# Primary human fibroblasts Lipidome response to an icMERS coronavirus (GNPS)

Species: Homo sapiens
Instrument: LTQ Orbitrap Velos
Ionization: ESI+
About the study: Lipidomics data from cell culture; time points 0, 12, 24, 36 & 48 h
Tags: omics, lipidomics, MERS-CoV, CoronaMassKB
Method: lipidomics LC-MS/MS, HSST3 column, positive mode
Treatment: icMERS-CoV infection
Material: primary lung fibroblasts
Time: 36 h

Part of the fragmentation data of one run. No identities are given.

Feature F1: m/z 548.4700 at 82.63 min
530.6377, 100; 475.5530, 67; 531.5514, 63; 488.4669, 23; 461.5009, 19; 471.4660, 19; 490.4738, 18; 474.7671, 17; 540.0746, 15; 489.5396, 13; 361.2943, 13; 513.5743, 10; 418.1194, 9; 502.5583, 9; 532.3553, 9; 512.5805, 9; 296.3095, 8; 435.4575, 7; 305.3072, 7; 507.3366, 7; 505.3723, 7; 306.2052, 6; 485.5255, 6; 491.5869, 6; 518.8555, 6; 457.2200, 6; 260.2910, 6; 179.1926, 5

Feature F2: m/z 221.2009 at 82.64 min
221.2003, 100; 160.9261, 2; 165.0543, 1

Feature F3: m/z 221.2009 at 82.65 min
203.1594, 100; 161.1469, 16; 165.2048, 14; 111.0217, 12; 163.1422, 11; 179.0908, 8; 203.9926, 7; 120.1140, 7; 97.1174, 6; 175.2029, 6; 193.2055, 5; 161.9446, 5; 151.1237, 5

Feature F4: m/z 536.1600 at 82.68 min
299.0613, 100; 281.0507, 60; 415.0358, 58; 149.0446, 42; 476.8692, 19; 359.0280, 16; 344.9756, 13; 167.0551, 13; 221.0837, 10; 223.0631, 10; 503.1065, 9; 341.0172, 9; 417.8564, 8; 239.0942, 6

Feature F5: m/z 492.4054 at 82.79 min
474.5432, 100; 475.5153, 45; 432.4275, 22; 433.3045, 17; 456.3697, 15; 457.3729, 15; 392.8054, 12; 405.2810, 12; 397.2592, 10; 448.6734, 10; 418.2168, 9; 450.5245, 9; 348.2495, 9; 446.4742, 8; 404.0774, 8; 436.3523, 8; 376.4166, 6; 434.3422, 6; 329.1758, 6; 408.1760, 6; 411.3913, 6; 325.2865, 5; 406.8966, 5; 319.8985, 5; 451.3224, 4; 293.2491, 4; 299.2257, 4

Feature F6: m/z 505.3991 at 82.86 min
487.5470, 100; 445.3875, 35; 497.0079, 18; 447.3292, 16; 417.3487, 14; 488.4792, 13; 283.1516, 13; 281.1217, 13; 428.4136, 9; 469.4589, 9; 403.3693, 8; 416.3603, 7; 420.7774, 7; 443.5211, 6; 137.0674, 6; 448.0724, 5; 459.3498, 5; 222.9832, 5; 297.1809, 4; 446.5447, 4; 490.1338, 4; 345.2590, 4; 361.2697, 4; 486.3796, 4

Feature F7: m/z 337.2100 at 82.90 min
109.1010, 100; 319.2605, 73; 123.1163, 60; 95.0853, 59; 179.0254, 51; 125.1332, 45; 307.1185, 44; 125.0952, 42; 228.8248, 40; 184.0619, 40; 268.8743, 39; 263.0482, 37; 179.1477, 35; 239.0704, 34; 200.0974, 34; 276.0986, 34; 247.9223, 32; 275.9656, 31

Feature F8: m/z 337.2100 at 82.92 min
319.3376, 100; 320.3238, 16; 295.2941, 11; 301.3103, 10; 279.0860, 9; 293.2138, 7; 292.1183, 5; 263.2846, 5; 209.2545, 5; 252.2574, 5; 249.2592, 4

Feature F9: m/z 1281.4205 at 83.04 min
1265.2487, 100; 1246.6039, 56; 1185.7911, 55; 1264.4575, 55; 1237.6219, 52; 1181.3268, 51; 1096.5043, 49; 1175.8865, 49; 955.2244, 44; 1052.5486, 42; 1247.7908, 40; 462.4459, 39; 1225.0850, 39; 1224.1744, 38; 1013.3257, 36; 1077.1335, 35; 1027.9208, 32; 1136.5975, 32; 1150.3276, 31; 777.8931, 28; 1056.8289, 27; 866.0492, 27; 944.5754, 26; 1220.7438, 26; 1263.2860, 25; 810.7642, 23; 962.6646, 22; 933.8820, 22

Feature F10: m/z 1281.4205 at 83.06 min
1263.6399, 100; 1264.5063, 75; 1118.8142, 61; 1220.5543, 61; 1249.3492, 51; 1037.0367, 45; 1253.6423, 43; 861.7747, 41; 1090.2140, 41; 933.8397, 40; 1185.3324, 39; 940.8658, 39; 1208.2847, 38; 1221.4319, 38; 934.6503, 36; 1027.8153, 36; 1262.9083, 34; 1131.9052, 33; 367.7288, 33; 1024.9927, 31; 1044.1339, 30; 1022.1318, 29; 467.3461, 29; 1163.6266, 28; 408.2439, 27; 1222.1453, 27; 920.3633, 27; 824.5107, 26

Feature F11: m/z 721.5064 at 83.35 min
703.6433, 100; 704.6228, 44; 661.6388, 43; 702.8256, 30; 183.9635, 20; 595.4633, 19; 686.8865, 14; 636.4670, 14; 660.6146, 14; 353.3584, 14; 705.5392, 13; 685.7266, 11; 597.6083, 10; 599.5308, 8; 623.4281, 8; 575.5383, 8; 605.7214, 8; 598.7628, 8; 547.3802, 8; 385.2285, 8; 637.4026, 7; 537.8358, 7; 451.5214, 7; 596.4380, 6; 429.3493, 6; 618.5558, 6; 663.9969, 6; 601.2420, 6

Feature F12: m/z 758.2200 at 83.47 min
184.0728, 100; 299.0609, 36; 415.0354, 23; 281.0504, 23; 359.0276, 23; 355.0688, 17; 149.0444, 15; 221.0836, 13; 429.0874, 12; 341.0169, 11; 225.0422, 8; 239.0944, 7; 503.1061, 6; 167.0548, 4

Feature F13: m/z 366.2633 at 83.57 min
348.3481, 100; 349.3093, 48; 324.3575, 28; 306.1554, 25; 307.2141, 12; 123.1076, 10; 330.3051, 10; 279.2482, 9; 357.4259, 9; 320.3336, 9; 325.2486, 8; 309.2296, 8; 303.2343, 7; 312.3606, 7; 139.0873, 6; 322.2768, 6; 172.1764, 6; 209.2146, 6; 278.0695, 5; 336.2974, 5; 250.2249, 5; 334.2213, 4; 170.1092, 4

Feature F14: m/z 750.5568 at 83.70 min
732.6425, 100; 387.2928, 40; 733.7493, 21; 390.3342, 19; 665.6752, 15; 392.4101, 12; 690.3375, 11; 692.4620, 8; 715.6221, 8; 626.7130, 8; 494.4480, 8; 663.3342, 7; 600.7535, 7; 714.8800, 6; 607.7321, 6; 381.3023, 6; 652.7333, 6; 292.2136, 5; 728.5945, 5; 528.6501, 5; 521.5178, 5; 688.6405, 5; 638.1313, 5; 591.7744, 5; 588.7471, 5; 609.7460, 5; 576.8384, 5; 466.5130, 5

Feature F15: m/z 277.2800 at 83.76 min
146.1473, 100; 132.1090, 25; 259.1745, 12; 235.2282, 5

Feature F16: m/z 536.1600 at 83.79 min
299.0610, 100; 281.0504, 60; 415.0354, 58; 149.0444, 44; 476.8687, 19; 359.0276, 17; 344.9753, 14; 167.0550, 12; 221.0835, 11; 223.0628, 10; 503.1054, 9; 341.0170, 9; 417.8560, 8; 239.0940, 7; 320.9188, 4

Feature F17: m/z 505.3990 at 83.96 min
487.5207, 100; 445.2403, 28; 447.3674, 22; 488.5385, 17; 283.1120, 14; 431.3281, 13; 281.1513, 13; 469.4315, 12; 428.3780, 12; 417.3251, 11; 443.5232, 9; 497.0972, 8; 403.4777, 6; 463.3904, 6; 429.3834, 6; 349.3507, 5; 493.8363, 5; 420.2332, 5; 378.2726, 5; 282.0907, 5; 421.3387, 5; 489.2573, 4; 297.2460, 4; 319.2580, 4; 191.2203, 4

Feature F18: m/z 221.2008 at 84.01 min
221.2005, 100; 160.9263, 2; 165.0542, 1; 161.0962, 1

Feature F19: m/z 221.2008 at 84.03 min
203.1700, 100; 179.1076, 29; 161.1346, 23; 165.0538, 21; 149.0446, 11; 109.1142, 9; 175.1907, 9; 145.0333, 8; 177.1665, 5; 214.9616, 4; 180.0938, 4

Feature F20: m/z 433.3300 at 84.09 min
98.9840, 100; 210.9492, 26; 208.9524, 19

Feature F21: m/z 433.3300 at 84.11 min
320.9339, 100; 322.9539, 68; 289.1652, 27; 275.1477, 23; 415.4424, 23; 319.0312, 19; 141.0958, 19; 416.3596, 13; 211.0424, 11; 127.1392, 10; 321.9049, 10; 293.3302, 7; 345.2498, 7; 208.9489, 7; 154.1414, 5; 324.0794, 5; 307.2867, 4

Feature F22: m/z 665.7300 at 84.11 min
665.7342, 100; 352.3925, 12; 353.3958, 5; 646.7194, 5; 647.7242, 4; 356.3871, 1; 357.3913, 1

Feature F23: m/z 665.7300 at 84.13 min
609.5369, 100; 647.8452, 46; 646.8950, 39; 648.7475, 24; 608.6249, 19; 553.4443, 8; 630.7576, 7; 552.4710, 5

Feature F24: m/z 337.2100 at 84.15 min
319.2683, 100; 277.2405, 20; 279.2071, 11; 320.3366, 11; 301.2860, 11; 249.2360, 11; 181.2080, 8; 276.2187, 6; 278.2137, 5; 295.1393, 5; 238.7665, 5; 275.2388, 4; 263.1506, 4; 293.1315, 4

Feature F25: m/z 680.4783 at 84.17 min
662.5583, 100; 663.6752, 50; 622.5184, 26; 624.4827, 25; 620.6455, 15; 595.3846, 11; 593.6836, 11; 645.7297, 9; 671.4940, 8; 619.9979, 8; 652.1093, 6; 324.3395, 6; 636.5375, 6; 649.5871, 5; 644.6687, 5; 367.3243, 5; 336.2861, 4; 274.2399, 4; 623.4247, 4; 604.7772, 4; 535.5989, 4

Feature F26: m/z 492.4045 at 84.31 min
474.4364, 100; 475.4513, 55; 447.4118, 42; 432.0706, 34; 434.3900, 25; 433.0066, 14; 406.6802, 11; 407.4138, 11; 419.3510, 10; 429.3133, 9; 343.2949, 8; 405.2346, 8; 390.3361, 8; 456.4608, 8; 457.4275, 8; 411.3120, 8; 483.5804, 7; 391.1957, 7; 451.3141, 7; 345.3818, 6; 137.0425, 6; 450.4902, 6; 404.2581, 5; 309.2987, 5; 336.7112, 5; 408.4236, 5; 393.2115, 5; 325.2811, 5

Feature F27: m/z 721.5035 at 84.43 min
703.6353, 100; 595.4717, 67; 704.6769, 55; 663.0624, 34; 702.8057, 33; 661.5677, 33; 184.0573, 25; 636.2572, 24; 663.7234, 24; 664.9454, 17; 603.6151, 16; 685.6565, 15; 705.5630, 15; 647.5029, 15; 606.6581, 15; 677.6658, 14; 678.8669, 13; 627.4944, 12; 535.4620, 12; 633.5222, 12; 483.7103, 12; 634.6083, 11; 659.7595, 11; 351.2334, 11; 533.4253, 11; 617.5377, 10; 658.2407, 10; 265.2736, 10

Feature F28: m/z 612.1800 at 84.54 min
357.0666, 100; 355.0690, 60; 356.0693, 39; 285.0089, 36; 221.0836, 34; 149.0444, 30; 287.0058, 26; 299.0613, 22; 239.0941, 21; 301.0583, 16; 223.0796, 16; 417.0338, 15; 402.9817, 14; 286.0095, 13; 281.0504, 13; 420.9920, 12; 222.0841, 11; 283.0477, 11; 241.0910, 9; 300.0610, 8; 346.9731, 8; 167.0550, 7; 151.0412, 6; 240.0948, 6; 266.9987, 6; 401.9837, 5; 225.0417, 5; 282.0496, 5

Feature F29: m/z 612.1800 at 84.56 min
357.1031, 100; 355.0776, 47; 356.0934, 36; 594.7589, 13; 579.2411, 13; 595.6245, 8; 593.7941, 7; 373.1225, 7; 221.1332, 4; 283.1074, 4

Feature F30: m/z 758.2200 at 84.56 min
184.0727, 100; 299.0608, 37; 415.0350, 20; 281.0503, 20; 359.0273, 20; 355.0685, 19; 149.0444, 16; 429.0876, 13; 341.0168, 12; 221.0833, 11; 225.0420, 8; 239.0940, 6; 503.1055, 5; 167.0549, 5

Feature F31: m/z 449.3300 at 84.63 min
431.4300, 100; 291.2067, 58; 290.2269, 44; 141.1322, 28; 433.1923, 18; 308.3013, 18; 432.2993, 18; 309.2686, 13; 389.2637, 12; 361.3299, 12; 391.4625, 11; 347.3970, 10; 289.3274, 9; 143.1843, 8; 427.0216, 6; 345.1084, 6; 403.3275, 5; 149.0393, 5; 390.2902, 4; 414.8565, 4; 375.4539, 4

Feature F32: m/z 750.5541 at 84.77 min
364.3635, 100; 732.5748, 86; 390.3778, 59; 387.2357, 55; 626.7754, 51; 733.6542, 46; 690.6025, 42; 392.2682, 36; 609.6777, 30; 665.5253, 25; 676.2911, 25; 691.7736, 21; 714.8234, 19; 518.2452, 19; 680.8597, 17; 662.7152, 17; 566.0396, 17; 692.9984, 16; 361.4121, 16; 635.7438, 15; 393.2949, 15; 567.3343, 14; 604.9545, 13; 365.2585, 12; 734.7089, 12; 666.4204, 11; 715.9116, 11; 620.5759, 11

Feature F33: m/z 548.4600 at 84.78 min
120.9950, 100; 306.1441, 83; 133.0844, 77; 511.8335, 72; 138.0912, 68; 126.9603, 63; 418.7386, 61; 483.9252, 59; 237.8643, 57; 522.8297, 57; 110.9501, 54

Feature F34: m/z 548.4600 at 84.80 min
530.5142, 100; 531.3925, 92; 475.4628, 76; 488.4590, 26; 490.5005, 16; 502.4356, 14; 461.4136, 13; 489.6911, 12; 512.6658, 11; 539.7653, 11; 532.1944, 10; 305.9411, 10; 519.5638, 10; 396.3088, 9; 513.7643, 8; 527.3749, 8; 504.4287, 8; 255.1979, 8; 389.9328, 7; 505.4753, 7; 442.2720, 7; 418.2942, 7; 281.2955, 6; 470.5750, 6; 460.3876, 5; 408.3868, 5; 476.0658, 5; 537.7093, 5

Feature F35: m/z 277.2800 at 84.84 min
146.1188, 100; 132.0986, 36; 259.2028, 11; 235.2245, 7; 260.1213, 4; 217.1718, 4

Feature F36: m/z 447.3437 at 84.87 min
289.1416, 100; 141.1292, 54; 307.2010, 32; 85.1149, 13; 99.0578, 11; 431.1194, 7; 148.9934, 4

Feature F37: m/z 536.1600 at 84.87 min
299.0609, 100; 281.0503, 57; 415.0353, 55; 149.0444, 43; 476.8687, 18; 359.0276, 16; 344.9751, 13; 167.0549, 13; 223.0627, 10; 221.0834, 10; 503.1050, 9; 417.8558, 8; 341.0171, 7; 239.0938, 6

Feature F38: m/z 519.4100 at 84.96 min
501.5003, 100; 502.4660, 48; 503.2005, 37; 461.4201, 31; 459.2418, 24; 510.8125, 24; 281.1467, 16; 460.4386, 14; 253.1984, 13; 407.4698, 12; 445.4349, 11; 293.3237, 11; 473.5805, 10; 267.1919, 9; 362.0282, 8; 433.6727, 8; 207.2063, 8; 387.4010, 7; 491.5672, 6; 484.4477, 6; 485.3151, 6; 313.2294, 6; 163.1870, 6; 193.2034, 6; 295.2581, 5; 477.5470, 5; 443.4218, 5; 392.4116, 5

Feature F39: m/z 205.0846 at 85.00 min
149.0872, 100; 187.2361, 35; 164.0847, 33; 163.1232, 16; 161.1481, 13; 144.8862, 11; 123.0885, 10; 108.9490, 9; 188.1908, 8; 83.0939, 6; 135.1029, 5

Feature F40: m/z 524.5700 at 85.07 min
506.5780, 100; 507.5624, 69; 296.3322, 15; 464.3283, 8; 465.2859, 8; 516.1409, 7; 439.1530, 7; 466.3038, 7; 440.3111, 5; 269.2805, 5; 480.3276, 5; 478.5022, 4; 353.3752, 4

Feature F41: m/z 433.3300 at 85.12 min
98.9840, 100; 210.9494, 27; 208.9526, 20; 320.9186, 5

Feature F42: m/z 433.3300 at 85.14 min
320.9657, 100; 322.9597, 65; 289.1125, 28; 275.1445, 19; 415.4341, 18; 127.1257, 15; 141.0830, 13; 416.2995, 12; 318.9715, 10; 210.9055, 9; 209.0224, 7; 322.0662, 7; 373.1799, 6; 323.9248, 5; 293.3093, 5; 307.2714, 4; 345.2682, 4

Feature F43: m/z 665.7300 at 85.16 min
665.7349, 100; 352.3929, 86; 353.3962, 38; 647.7249, 24; 646.7202, 18; 356.3879, 10; 338.3780, 5; 357.3911, 4

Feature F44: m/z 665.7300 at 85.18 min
609.4960, 100; 647.8541, 49; 646.9911, 33; 608.6196, 27; 648.7850, 22; 553.4699, 12; 630.7306, 7; 610.5594, 5; 607.6329, 5; 605.4869, 5

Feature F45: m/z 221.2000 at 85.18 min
221.2004, 100; 160.9261, 1; 161.9285, 1

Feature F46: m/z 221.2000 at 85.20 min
203.1887, 100; 161.1415, 22; 193.1851, 22; 179.1923, 16; 175.1672, 14; 165.1656, 13; 163.1026, 11; 204.0878, 8; 141.1155, 6; 175.8855, 5

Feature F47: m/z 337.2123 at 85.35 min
319.3849, 100; 320.3812, 14; 301.3013, 12; 279.2588, 12; 277.2476, 11; 295.3679, 8; 266.2332, 6; 109.1405, 6; 193.1392, 5; 293.2704, 5

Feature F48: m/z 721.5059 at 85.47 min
703.7472, 100; 704.6782, 41; 702.8126, 41; 595.4993, 30; 661.5863, 30; 184.1038, 27; 685.5588, 18; 636.8065, 18; 689.6056, 17; 663.5392, 16; 686.4717, 16; 597.5378, 16; 356.4281, 12; 705.7324, 11; 659.8210, 11; 591.6442, 9; 636.0956, 9; 589.6519, 9; 580.6334, 9; 575.6121, 8; 537.8428, 8; 694.8813, 8; 547.6110, 8; 649.2557, 8; 374.2679, 8; 465.4879, 8; 533.4098, 8; 662.5244, 8

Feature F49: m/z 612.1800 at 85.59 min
357.0664, 100; 355.0685, 62; 356.0693, 41; 285.0087, 36; 221.0834, 34; 149.0443, 34; 287.0059, 28; 299.0607, 23; 239.0940, 21; 301.0576, 18; 402.9815, 17; 223.0797, 15; 286.0092, 14; 281.0504, 14; 417.0334, 13; 283.0472, 10; 241.0905, 10; 300.0611, 10; 420.9921, 9; 167.0550, 9; 222.0843, 8; 346.9740, 7; 240.0944, 6; 151.0415, 6; 282.0503, 6; 400.9848, 4; 415.0333, 4; 418.9934, 4

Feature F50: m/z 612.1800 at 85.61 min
357.0966, 100; 355.0905, 60; 356.1136, 36; 579.2869, 13; 595.4257, 11; 594.6512, 8; 593.6774, 5; 373.1137, 5

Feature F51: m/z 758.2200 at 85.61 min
184.0727, 100; 299.0608, 34; 415.0353, 23; 359.0274, 21; 281.0502, 20; 355.0685, 17; 149.0444, 14; 429.0875, 11; 341.0167, 11; 221.0834, 11; 225.0420, 8; 239.0940, 6; 167.0548, 6; 503.1056, 5
